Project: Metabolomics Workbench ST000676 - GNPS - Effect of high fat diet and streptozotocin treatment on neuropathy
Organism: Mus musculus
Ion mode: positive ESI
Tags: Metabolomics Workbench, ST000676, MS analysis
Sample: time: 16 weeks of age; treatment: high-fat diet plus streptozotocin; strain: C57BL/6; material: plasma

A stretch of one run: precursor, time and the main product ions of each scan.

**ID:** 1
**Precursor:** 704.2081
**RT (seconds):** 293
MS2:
704.215(100)
669.170(9)
644.303(9)
447.119(16)
445.119(8)
431.089(15)
429.085(7)
373.102(19)
372.099(10)
371.101(13)
357.067(18)
356.069(8)
355.073(13)
343.017(7)

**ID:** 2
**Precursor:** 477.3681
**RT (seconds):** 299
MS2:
477.371(100)
460.286(3)
445.366(4)
417.158(15)
361.093(4)
335.174(6)
327.266(2)
305.034(2)
279.111(4)
271.208(1)
239.138(2)
223.052(3)
215.139(2)
59.063(29)

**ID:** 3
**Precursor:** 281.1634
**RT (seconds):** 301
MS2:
281.165(24)
246.144(1)
207.091(19)
206.089(8)
205.082(4)
151.028(100)
150.026(75)
149.022(59)
123.035(3)
122.032(4)
121.030(4)
84.084(1)

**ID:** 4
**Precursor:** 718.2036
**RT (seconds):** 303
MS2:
718.202(23)
700.545(2)
617.174(1)
616.179(100)
614.231(1)
185.077(2)
184.073(15)

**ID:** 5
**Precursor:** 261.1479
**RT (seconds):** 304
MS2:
201.073(32)
201.030(24)
200.051(40)
200.045(24)
180.109(8)
159.999(40)
159.030(36)
158.996(29)
141.005(37)
99.979(63)
98.974(100)

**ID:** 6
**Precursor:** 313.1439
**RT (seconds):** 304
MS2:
313.146(63)
296.230(3)
295.188(2)
239.072(3)
212.090(7)
205.085(29)
170.117(4)
149.023(100)
137.127(2)
100.037(2)
93.036(2)
91.054(68)
65.042(3)
59.061(3)

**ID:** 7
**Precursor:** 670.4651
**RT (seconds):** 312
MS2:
670.474(100)
653.453(98)
519.367(46)
517.353(2)
501.356(16)
481.390(5)
467.381(3)
397.254(4)
385.295(27)
383.243(2)
367.293(2)
239.238(11)
135.080(3)
119.085(13)

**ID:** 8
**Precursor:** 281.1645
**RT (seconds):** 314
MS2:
281.163(30)
207.092(19)
206.088(9)
205.083(6)
151.028(100)
150.026(79)
149.022(56)
123.031(3)
122.033(3)
121.028(5)
95.039(1)
93.034(2)
65.040(2)
57.073(1)

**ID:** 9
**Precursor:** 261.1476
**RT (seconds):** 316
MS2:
261.149(82)
220.060(8)
201.059(22)
177.071(27)
159.034(19)
158.996(10)
156.063(25)
141.010(6)
99.985(5)
98.976(100)
97.063(15)

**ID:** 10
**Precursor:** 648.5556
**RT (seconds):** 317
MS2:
648.549(46)
631.526(14)
613.510(5)
391.283(100)
373.275(74)
372.084(1)
355.261(66)
343.257(1)
337.255(12)
319.243(2)
213.161(1)
173.139(1)
159.115(2)
133.098(1)

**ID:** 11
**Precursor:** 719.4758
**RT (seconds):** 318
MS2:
719.469(12)
717.273(1)
702.443(4)
674.220(1)
660.145(2)
618.172(5)
617.177(100)
616.175(20)
615.181(1)
558.181(1)
558.159(2)
441.297(3)
219.174(4)
184.072(39)

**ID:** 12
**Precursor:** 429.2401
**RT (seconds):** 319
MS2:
429.241(100)
412.310(4)
411.352(3)
401.343(3)
399.773(7)
383.325(4)
373.302(3)
370.250(3)
303.233(2)
207.119(2)
165.090(17)
163.110(3)
133.110(2)
59.064(3)

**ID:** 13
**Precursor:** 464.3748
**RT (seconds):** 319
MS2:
464.377(100)
447.360(5)
447.330(4)
447.260(5)
447.233(12)
446.372(8)
431.090(8)
429.378(11)
417.309(5)
343.009(11)
336.232(3)
326.256(5)
149.019(7)
74.097(39)

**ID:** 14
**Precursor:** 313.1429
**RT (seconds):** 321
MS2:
313.143(49)
296.207(4)
295.223(3)
295.185(2)
239.068(8)
221.223(3)
212.129(2)
205.084(29)
170.085(3)
149.023(100)
121.032(3)
105.029(4)
91.055(71)
59.062(2)

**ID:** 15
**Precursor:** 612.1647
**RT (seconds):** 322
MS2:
612.162(100)
595.141(27)
487.060(12)
487.052(4)
373.081(18)
371.104(7)
371.084(3)
355.069(87)
299.060(11)
297.083(67)
281.052(77)
266.997(8)
223.066(29)
207.033(14)

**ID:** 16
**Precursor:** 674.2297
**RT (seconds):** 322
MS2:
674.225(38)
657.530(3)
616.177(100)
614.180(78)
594.167(1)
557.180(2)
557.157(3)
555.159(2)
543.164(2)
391.281(1)
373.279(2)
369.362(1)
355.274(2)
309.247(1)

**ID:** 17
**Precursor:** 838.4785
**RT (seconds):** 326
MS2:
838.484(100)
826.545(2)
821.516(1)
803.557(1)
785.514(1)
782.433(1)
780.547(72)
779.537(1)
779.454(2)
431.352(7)
385.275(1)
184.072(7)

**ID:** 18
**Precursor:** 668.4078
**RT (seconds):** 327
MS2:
668.403(23)
651.380(100)
595.320(30)
539.293(2)
539.259(7)
309.176(2)
271.197(1)
253.121(7)
251.114(1)
231.076(3)
215.144(5)
175.015(2)
163.113(1)
159.078(6)

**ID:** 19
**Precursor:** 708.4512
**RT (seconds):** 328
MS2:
706.179(5)
691.490(7)
691.371(7)
691.348(5)
632.326(6)
621.373(8)
621.338(30)
616.167(10)
593.510(21)
430.242(6)
429.241(6)
184.073(19)
88.112(100)

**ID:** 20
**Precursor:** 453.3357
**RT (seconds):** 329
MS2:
453.330(100)
435.381(6)
187.035(19)
102.127(1)

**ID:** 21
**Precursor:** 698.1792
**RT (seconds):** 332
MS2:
698.177(60)
656.173(13)
653.438(1)
638.157(100)
594.170(15)
579.140(1)
535.159(2)
521.137(9)
498.158(1)
498.136(1)

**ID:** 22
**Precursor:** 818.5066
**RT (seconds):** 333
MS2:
818.518(100)
801.545(1)
801.520(1)
783.506(2)
760.590(2)
759.435(6)
745.479(1)
731.549(17)
730.535(2)
689.386(2)
565.352(1)
219.174(5)
184.070(3)
59.062(3)

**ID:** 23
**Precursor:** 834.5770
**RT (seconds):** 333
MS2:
776.565(32)
776.507(18)
775.552(7)
752.522(71)
693.449(6)
649.521(100)
641.511(15)
623.505(6)
561.297(6)
444.398(10)
427.380(18)
313.271(46)
311.238(6)
184.072(16)

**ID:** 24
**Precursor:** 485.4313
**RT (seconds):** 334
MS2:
485.426(100)
467.397(1)
467.347(22)
301.136(6)
272.297(1)
271.273(1)
249.051(1)
88.112(2)
59.063(28)

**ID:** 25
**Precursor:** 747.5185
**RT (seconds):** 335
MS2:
747.525(93)
743.552(2)
742.609(1)
742.568(2)
742.530(1)
741.557(7)
730.539(5)
689.557(60)
616.162(2)
575.494(12)
469.363(60)
469.318(7)
301.140(100)
184.075(12)

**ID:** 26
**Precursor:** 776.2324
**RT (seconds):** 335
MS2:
776.230(100)
741.193(11)
730.533(6)
717.442(30)
593.449(25)
503.109(8)
445.121(16)
429.089(14)
371.099(29)
355.068(27)
341.018(8)
297.081(5)
281.050(9)
184.071(7)

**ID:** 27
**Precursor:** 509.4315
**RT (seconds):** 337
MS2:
509.429(100)
451.375(11)
413.277(4)
409.320(3)
391.338(4)
301.135(3)
251.170(2)
247.161(5)
233.143(2)
187.032(3)
119.026(7)
117.101(2)
113.130(4)
59.062(25)

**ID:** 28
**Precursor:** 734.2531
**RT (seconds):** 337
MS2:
734.244(13)
674.229(23)
616.177(100)
184.072(4)

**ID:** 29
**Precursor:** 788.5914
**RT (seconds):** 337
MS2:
788.584(49)
771.507(1)
730.538(100)
599.503(4)
577.508(1)
313.277(1)
184.073(13)

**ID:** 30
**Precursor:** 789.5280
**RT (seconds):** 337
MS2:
767.464(3)
753.543(1)
753.513(1)
752.516(16)
731.539(100)
730.547(6)
730.519(3)
693.471(1)
693.438(1)
643.464(1)
600.505(2)
569.457(2)
547.461(1)
184.071(12)

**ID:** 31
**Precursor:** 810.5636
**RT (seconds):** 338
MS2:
810.565(100)
793.554(8)
775.586(1)
775.548(1)
752.521(8)
751.493(4)
627.507(3)
627.467(1)
625.515(12)
621.499(1)
617.511(1)
311.312(4)
310.312(5)
184.072(2)

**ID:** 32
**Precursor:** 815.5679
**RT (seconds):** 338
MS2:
805.553(14)
804.555(100)
803.529(14)
798.530(14)
767.455(14)
757.556(38)
756.473(7)
755.516(10)
643.463(18)
632.482(7)
626.513(9)
233.188(13)
219.174(37)
184.073(13)

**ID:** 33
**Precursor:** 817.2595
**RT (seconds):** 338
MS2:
817.257(38)
807.595(5)
800.542(8)
800.519(11)
800.494(13)
782.525(8)
744.454(7)
730.541(100)
688.391(13)
576.278(5)
470.232(7)
219.173(29)
184.072(20)
179.105(10)

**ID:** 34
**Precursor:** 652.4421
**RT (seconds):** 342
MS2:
652.444(100)
635.482(1)
635.368(12)
635.337(2)
551.336(7)
551.323(6)
495.253(1)
439.192(1)
369.347(1)
301.132(1)
102.128(16)
101.109(3)

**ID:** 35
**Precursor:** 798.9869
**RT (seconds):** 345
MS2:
798.996(49)
782.517(10)
781.549(7)
778.539(24)
758.518(9)
740.558(9)
739.494(19)
392.312(7)
392.281(46)
391.284(100)
279.162(6)
219.181(15)
184.071(92)
149.020(29)

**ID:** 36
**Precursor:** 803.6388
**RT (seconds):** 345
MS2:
800.994(3)
786.533(47)
744.467(9)
730.469(6)
729.469(1)
674.406(1)
620.471(9)
619.472(1)
221.180(29)
220.177(86)
219.173(100)
204.146(2)
203.142(3)
184.072(3)

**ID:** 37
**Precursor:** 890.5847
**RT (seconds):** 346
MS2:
890.586(31)
873.550(20)
832.578(35)
831.577(4)
613.518(100)
327.288(4)
184.073(2)

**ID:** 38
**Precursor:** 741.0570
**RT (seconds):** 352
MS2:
741.067(8)
726.578(4)
726.550(4)
725.554(100)
719.459(8)
704.570(5)
703.574(78)
682.457(45)
666.483(21)
599.489(4)
595.474(12)
558.458(5)
542.487(13)
184.072(36)

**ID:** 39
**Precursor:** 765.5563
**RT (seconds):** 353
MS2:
765.563(100)
756.566(3)
745.485(2)
726.558(11)
725.553(65)
707.539(5)
704.574(3)
703.577(38)
667.494(3)
666.484(14)
645.482(7)
542.492(7)
185.077(2)
184.073(30)

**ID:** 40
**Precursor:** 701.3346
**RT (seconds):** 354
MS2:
684.469(72)
684.446(12)
532.401(18)
416.329(3)
415.341(3)
184.074(100)
124.995(4)
120.087(3)

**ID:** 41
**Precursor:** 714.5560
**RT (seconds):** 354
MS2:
704.573(12)
703.574(100)
685.569(2)
667.478(5)
666.480(29)
573.517(1)
573.483(29)
543.489(2)
542.486(15)
520.497(1)
219.169(2)
199.074(1)
185.074(1)
184.072(42)

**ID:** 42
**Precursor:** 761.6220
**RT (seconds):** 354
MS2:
761.615(31)
703.574(100)
685.570(2)
184.072(22)

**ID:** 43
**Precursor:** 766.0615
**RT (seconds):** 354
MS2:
766.057(22)
727.558(8)
726.558(31)
725.555(100)
707.459(31)
704.579(14)
703.572(92)
667.480(5)
666.473(16)
645.484(9)
583.471(22)
561.491(7)
542.488(11)
184.073(36)

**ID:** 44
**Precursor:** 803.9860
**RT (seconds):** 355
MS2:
801.980(4)
784.572(16)
783.570(47)
782.564(39)
778.534(3)
745.555(21)
745.474(100)
621.484(71)
599.502(13)
220.178(2)
219.174(3)
185.077(3)
184.073(70)
146.981(6)

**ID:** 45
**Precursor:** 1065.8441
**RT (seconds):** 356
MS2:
1065.849(39)
829.542(11)
806.592(7)
806.558(17)
805.567(18)
805.543(12)
804.582(9)
804.538(56)
782.577(19)
726.579(12)
725.551(67)
703.574(100)
184.082(7)
184.072(12)

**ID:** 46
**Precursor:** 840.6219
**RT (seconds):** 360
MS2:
782.568(100)
781.475(4)
657.486(3)
184.073(12)

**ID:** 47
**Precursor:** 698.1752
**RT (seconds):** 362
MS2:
698.178(62)
681.469(4)
656.166(11)
638.159(100)
594.170(17)
536.506(9)
521.144(12)
520.508(10)
518.492(38)
506.495(6)
282.279(3)
272.260(2)
264.268(37)
252.269(6)

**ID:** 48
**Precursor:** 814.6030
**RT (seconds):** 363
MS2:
806.568(3)
756.552(100)
673.521(7)
550.342(2)
184.073(56)

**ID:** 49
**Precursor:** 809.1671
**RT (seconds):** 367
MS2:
806.991(6)
806.002(2)
187.080(2)
186.077(25)
185.076(43)
184.073(100)
125.000(5)
86.097(2)

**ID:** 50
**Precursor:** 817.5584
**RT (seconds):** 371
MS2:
810.582(2)
809.578(4)
808.574(5)
807.572(22)
806.568(100)
805.553(1)
770.480(3)
769.476(17)
759.572(7)
646.488(2)
645.481(14)
623.502(2)
185.076(2)
184.073(22)

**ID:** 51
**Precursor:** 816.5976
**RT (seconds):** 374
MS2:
816.605(39)
783.574(15)
782.572(17)
758.570(100)
627.534(3)
184.073(20)

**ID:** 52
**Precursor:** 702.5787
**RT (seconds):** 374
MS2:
702.575(51)
684.565(100)
540.521(8)
522.518(35)
521.517(4)
521.500(4)
520.501(3)
506.515(3)
504.501(12)
503.497(5)
266.278(9)
265.272(19)
264.268(17)
184.076(3)

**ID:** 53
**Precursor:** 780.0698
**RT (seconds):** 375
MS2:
761.575(2)
760.572(54)
759.572(100)
758.568(65)
721.472(40)
597.486(26)
575.504(7)
185.077(5)
184.073(40)
146.981(3)

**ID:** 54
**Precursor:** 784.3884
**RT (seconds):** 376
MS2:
782.071(11)
186.077(24)
185.075(51)
184.072(100)
124.999(5)

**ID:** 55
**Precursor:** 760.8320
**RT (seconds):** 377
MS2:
758.151(15)
577.510(2)
498.345(3)
497.344(3)
186.078(37)
185.076(58)
184.073(100)
125.000(8)
86.098(3)

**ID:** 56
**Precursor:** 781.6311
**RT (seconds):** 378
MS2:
779.063(5)
759.573(8)
758.568(45)
745.481(7)
722.481(100)
721.478(15)
621.485(6)
598.489(68)
597.485(15)
576.507(16)
575.504(4)
184.073(57)
146.982(10)

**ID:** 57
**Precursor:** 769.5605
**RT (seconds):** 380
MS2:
759.571(12)
758.565(100)
722.475(2)
721.478(13)
623.500(1)
600.500(8)
597.485(9)
575.502(2)
185.075(1)
184.072(23)
146.981(1)

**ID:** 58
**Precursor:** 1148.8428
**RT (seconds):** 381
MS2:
1148.841(20)
809.604(4)
808.598(4)
784.577(3)
782.595(4)
782.563(7)
782.535(6)
781.555(33)
780.550(54)
759.574(28)
758.573(100)
722.495(4)
721.492(4)
184.071(5)

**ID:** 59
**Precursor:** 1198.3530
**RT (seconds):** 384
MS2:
1198.348(92)
831.566(6)
830.562(22)
808.585(18)
807.575(23)
806.564(100)
805.551(4)
804.540(5)
784.579(14)
782.574(5)
781.561(5)
780.549(9)
758.569(5)
747.496(8)

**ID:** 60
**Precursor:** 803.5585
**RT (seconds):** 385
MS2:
803.561(100)
786.566(2)
785.612(2)
785.571(2)
784.583(14)
782.555(2)
758.565(3)
662.429(3)
601.511(3)
504.345(5)
502.335(3)
413.263(2)
220.177(2)
184.072(5)

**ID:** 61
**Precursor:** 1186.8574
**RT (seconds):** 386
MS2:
1186.852(59)
830.546(6)
808.580(17)
807.597(5)
807.572(10)
807.545(7)
806.568(100)
785.589(16)
784.584(64)
782.589(7)
781.559(7)
780.551(14)
747.484(5)
184.073(8)

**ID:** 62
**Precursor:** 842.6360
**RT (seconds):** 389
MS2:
842.632(32)
784.587(100)
783.496(2)
659.502(2)
184.073(10)

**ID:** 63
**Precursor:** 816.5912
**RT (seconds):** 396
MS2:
816.600(100)
760.578(11)
759.578(2)
758.570(22)
757.514(1)
756.551(7)
675.537(2)
605.554(1)
185.076(1)
184.073(12)

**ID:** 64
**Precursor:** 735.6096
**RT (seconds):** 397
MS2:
733.223(11)
497.343(2)
185.076(36)
184.073(100)
124.999(4)
86.097(2)

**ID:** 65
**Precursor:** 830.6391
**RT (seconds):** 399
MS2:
813.568(5)
813.534(1)
810.619(1)
782.557(1)
772.585(100)
771.494(7)
760.594(1)
757.481(2)
743.550(1)
647.500(6)
614.572(1)
220.176(1)
219.175(3)
184.073(14)

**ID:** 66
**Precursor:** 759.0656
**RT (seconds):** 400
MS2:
757.157(1)
756.557(3)
756.205(1)
740.631(2)
734.576(2)
186.077(1)
185.075(13)
184.072(100)
124.999(3)
86.096(1)

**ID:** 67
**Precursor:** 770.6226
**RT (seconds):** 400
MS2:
763.597(26)
762.588(70)
761.587(75)
760.580(35)
581.541(4)
186.077(8)
185.075(26)
184.073(100)

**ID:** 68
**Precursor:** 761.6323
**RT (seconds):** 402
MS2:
759.161(26)
578.520(4)
505.346(3)
497.342(6)
496.338(4)
185.074(41)
184.962(6)
184.857(8)
184.072(100)
125.000(10)
86.097(5)

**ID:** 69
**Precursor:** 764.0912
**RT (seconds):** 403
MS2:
762.146(2)
761.591(4)
761.158(3)
760.584(2)
579.535(85)
187.080(6)
186.077(34)
185.076(42)
184.073(100)
124.999(4)

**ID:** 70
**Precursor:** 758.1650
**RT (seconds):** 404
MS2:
740.614(2)
185.076(7)
184.073(100)
124.999(2)

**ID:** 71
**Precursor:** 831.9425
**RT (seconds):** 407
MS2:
812.603(25)
811.604(100)
810.605(93)
808.584(11)
806.641(3)
805.584(3)
797.503(4)
786.607(4)
786.576(3)
773.507(53)
649.516(35)
627.533(5)
185.075(6)
184.074(48)

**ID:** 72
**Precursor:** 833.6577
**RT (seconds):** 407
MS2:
831.936(10)
811.602(14)
810.597(81)
809.588(11)
808.588(7)
798.513(6)
797.511(13)
774.508(78)
773.507(12)
673.514(7)
650.518(69)
649.521(15)
628.536(6)
184.073(100)

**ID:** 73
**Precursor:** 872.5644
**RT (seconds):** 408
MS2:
872.556(100)
856.608(1)
835.574(1)
814.612(14)
813.651(1)
813.601(3)
813.481(14)
789.639(1)
689.472(2)
627.536(1)
546.340(2)
290.251(1)
289.249(2)
184.072(4)

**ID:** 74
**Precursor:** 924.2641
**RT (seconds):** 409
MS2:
924.270(100)
889.261(4)
889.222(7)
837.648(3)
836.604(4)
835.613(3)
810.582(6)
519.143(3)
445.120(13)
429.092(18)
371.105(22)
355.070(22)
341.017(7)
281.053(8)

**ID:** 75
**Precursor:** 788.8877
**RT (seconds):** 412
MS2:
786.094(14)
526.377(2)
186.077(29)
185.075(55)
184.073(100)
125.000(7)
86.097(3)

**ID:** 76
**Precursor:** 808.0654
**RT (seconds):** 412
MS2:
806.019(1)
789.615(1)
788.608(45)
787.606(100)
786.603(68)
749.502(29)
625.515(20)
603.535(5)
185.075(5)
184.073(39)
146.981(2)

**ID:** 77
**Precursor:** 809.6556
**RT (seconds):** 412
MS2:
808.017(3)
791.643(3)
787.603(8)
786.602(36)
773.509(6)
750.513(24)
749.510(7)
649.515(4)
626.520(17)
625.515(6)
604.540(4)
184.073(100)
146.981(2)
124.998(2)

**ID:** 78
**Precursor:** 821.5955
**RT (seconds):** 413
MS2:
813.620(3)
812.611(3)
811.609(16)
810.599(100)
809.573(3)
808.566(3)
787.610(3)
786.596(2)
774.501(2)
773.514(13)
652.551(2)
649.515(12)
185.075(2)
184.072(30)

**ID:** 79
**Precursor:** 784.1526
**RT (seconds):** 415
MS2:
185.076(8)
184.072(100)

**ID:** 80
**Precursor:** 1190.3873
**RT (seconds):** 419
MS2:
1190.380(66)
810.599(6)
809.589(19)
808.584(100)
797.585(3)
796.580(4)
787.604(17)
786.599(93)
784.580(3)
774.598(7)
750.519(2)
749.503(4)
625.511(2)
184.072(8)

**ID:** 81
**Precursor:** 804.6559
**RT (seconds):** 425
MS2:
796.587(1)
746.604(100)
745.489(1)
663.563(1)
635.537(5)
621.473(2)
184.071(14)

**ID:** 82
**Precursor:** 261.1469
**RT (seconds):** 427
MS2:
244.117(11)
227.188(20)
222.906(19)
201.131(20)
159.997(41)
159.070(12)
159.034(12)
158.995(34)
141.008(14)
140.968(11)
140.000(29)
99.978(39)
98.975(100)
54.992(12)

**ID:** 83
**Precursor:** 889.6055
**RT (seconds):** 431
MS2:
829.479(15)
807.654(12)
807.630(28)
802.634(10)
801.603(8)
799.512(100)
748.574(8)
743.475(8)
743.441(11)
686.377(16)
524.272(10)
362.173(11)
219.173(49)
184.072(16)

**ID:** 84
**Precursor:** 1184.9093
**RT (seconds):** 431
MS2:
1167.804(61)
964.732(14)
823.611(40)
822.602(39)
808.584(9)
807.646(22)
785.650(22)
785.597(37)
785.561(13)
784.579(100)
762.605(38)
760.630(13)
640.625(19)
184.072(9)

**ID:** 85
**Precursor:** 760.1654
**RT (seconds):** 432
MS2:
758.213(2)
742.631(4)
185.076(11)
184.073(100)
125.000(2)

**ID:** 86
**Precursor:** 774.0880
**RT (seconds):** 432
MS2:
774.092(10)
764.600(3)
763.607(28)
762.596(29)
726.501(2)
725.514(5)
716.602(3)
612.589(19)
602.514(2)
594.581(10)
186.078(2)
185.076(16)
184.073(100)
125.000(4)

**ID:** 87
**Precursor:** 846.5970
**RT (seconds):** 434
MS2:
788.615(100)
787.532(1)
184.073(10)

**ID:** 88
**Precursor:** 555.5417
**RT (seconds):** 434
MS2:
555.547(22)
537.535(100)
535.527(9)
519.524(7)
507.522(3)
284.285(3)
283.283(4)
282.283(2)
267.280(5)
266.274(19)
265.271(27)
264.269(12)
254.277(2)
253.271(3)

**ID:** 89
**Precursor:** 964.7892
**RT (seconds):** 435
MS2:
964.800(33)
946.683(5)
789.622(2)
640.632(4)
640.610(4)
622.595(3)
605.548(1)
574.515(100)
413.264(16)

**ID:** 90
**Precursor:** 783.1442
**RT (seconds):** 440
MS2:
724.565(4)
724.498(4)
642.550(45)
641.589(3)
641.549(12)
614.554(8)
185.076(12)
184.072(100)

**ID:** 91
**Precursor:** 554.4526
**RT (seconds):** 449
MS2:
554.454(29)
537.532(8)
537.431(6)
536.536(12)
370.359(6)
369.349(100)
233.220(7)
229.192(2)
189.163(2)
161.132(5)
151.072(3)
147.114(2)
135.114(2)
109.104(2)
